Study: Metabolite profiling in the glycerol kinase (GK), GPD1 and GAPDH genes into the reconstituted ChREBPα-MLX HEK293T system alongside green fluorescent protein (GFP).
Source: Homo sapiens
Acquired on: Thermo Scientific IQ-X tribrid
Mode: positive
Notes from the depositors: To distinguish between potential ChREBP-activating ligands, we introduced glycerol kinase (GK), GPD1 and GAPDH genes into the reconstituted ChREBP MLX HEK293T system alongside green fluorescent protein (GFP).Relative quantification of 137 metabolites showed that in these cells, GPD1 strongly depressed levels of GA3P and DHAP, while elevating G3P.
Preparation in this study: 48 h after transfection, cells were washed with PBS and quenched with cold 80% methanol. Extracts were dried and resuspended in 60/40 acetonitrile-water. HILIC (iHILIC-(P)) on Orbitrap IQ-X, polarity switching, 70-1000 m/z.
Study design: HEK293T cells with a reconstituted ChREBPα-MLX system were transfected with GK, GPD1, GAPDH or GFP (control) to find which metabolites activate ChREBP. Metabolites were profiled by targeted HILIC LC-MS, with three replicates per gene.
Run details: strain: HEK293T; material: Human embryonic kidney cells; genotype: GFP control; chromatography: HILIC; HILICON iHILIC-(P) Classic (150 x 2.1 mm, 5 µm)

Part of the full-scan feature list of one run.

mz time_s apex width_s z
141.999 385 5.9e4 5 -
261.091 385 5.4e4 9 -
160.043 385 4.8e4 12 -
138.066 385 4.5e4 11 -
730.003 385 4.2e4 12 -
378.097 385 4.1e4 6 -
90.061 385 4.0e4 6 -
177.044 387 6.4e5 14 -
179.041 387 6.4e5 8 -
229.155 387 5.8e5 8 -
146.981 387 4.9e5 20 -
220.118 387 4.7e5 11 1
499.058 387 4.7e5 6 -
446.055 387 3.9e5 8 -
497.061 387 3.5e5 6 -
285.048 387 3.5e5 8 -
607.061 387 3.3e5 6 -
244.095 387 3.3e5 8 -
340.048 387 3.2e5 17 -
552.061 387 3.1e5 6 1
116.066 387 2.9e5 14 -
501.055 387 2.9e5 8 -
605.064 387 2.8e5 6 -
707.077 387 2.6e5 8 -
132.077 387 2.6e5 9 1
88.112 387 2.6e5 38 -
444.058 387 2.5e5 6 -
182.191 387 2.4e5 12 -
290.117 387 2.3e5 9 1
181.038 387 2.1e5 12 -
287.045 387 2.1e5 8 -
660.065 387 2.1e5 6 -
658.067 387 2.0e5 6 -
448.052 387 1.9e5 5 -
550.064 387 1.9e5 6 -
721.056 387 1.8e5 8 -
336.054 387 1.8e5 18 -
662.061 387 1.8e5 8 -
503.052 387 1.7e5 6 -
609.059 387 1.6e5 6 -
603.067 387 1.4e5 5 -
551.063 387 1.3e5 5 -
656.071 387 1.2e5 8 -
874.074 387 1.2e5 5 -
442.061 387 1.0e5 5 -
419.553 387 9.6e4 9 -
167.090 387 9.5e4 21 -
733.998 387 9.0e4 12 -
181.999 387 8.5e4 8 -
153.066 387 8.5e4 11 -
167.082 387 8.4e4 6 -
205.127 387 7.7e4 9 -
722.017 387 6.8e4 6 -
339.049 387 6.8e4 5 -
183.044 387 6.5e4 6 -
79.229 387 6.2e4 6 -
819.074 387 5.8e4 5 -
195.123 387 5.6e4 9 -
171.077 387 5.4e4 14 -
202.181 387 5.3e4 15 -
158.081 387 5.3e4 14 -
79.451 387 5.1e4 6 -
130.050 388 6.7e5 15 -
192.087 388 6.5e5 14 -
344.135 388 6.4e5 6 -
136.062 388 5.1e5 77 -
247.075 388 4.3e5 6 -
265.086 388 3.1e5 8 -
204.087 388 2.9e5 8 -
144.066 388 2.3e5 28 -
222.098 388 2.3e5 8 -
259.129 388 1.3e5 6 -
155.011 388 9.7e4 6 -
116.144 388 8.7e4 9 -
273.091 388 7.9e4 6 -
200.184 388 6.0e4 8 -
220.037 390 6.3e5 6 -
86.096 390 5.5e5 10 -
298.096 390 5.0e5 6 -
80.948 390 2.4e5 8 -
186.088 390 2.3e5 6 -
410.178 390 2.1e5 6 -
267.047 390 1.9e5 6 -
152.082 390 1.8e5 6 -
258.110 390 1.2e5 8 -
240.108 390 1.1e5 8 -
295.096 390 1.1e5 12 -
187.072 390 1.1e5 5 -
279.101 390 1.0e5 8 -
187.127 390 9.6e4 18 -
190.108 390 8.8e4 6 -
111.055 390 6.1e4 15 -
113.035 390 5.8e4 9 -
380.113 391 6.6e5 6 -
119.049 391 6.1e5 7 -
230.114 391 3.0e5 4 -
183.078 391 2.1e5 6 -
183.079 391 1.9e5 7 -
190.083 391 1.8e5 7 -
176.092 391 1.8e5 6 -
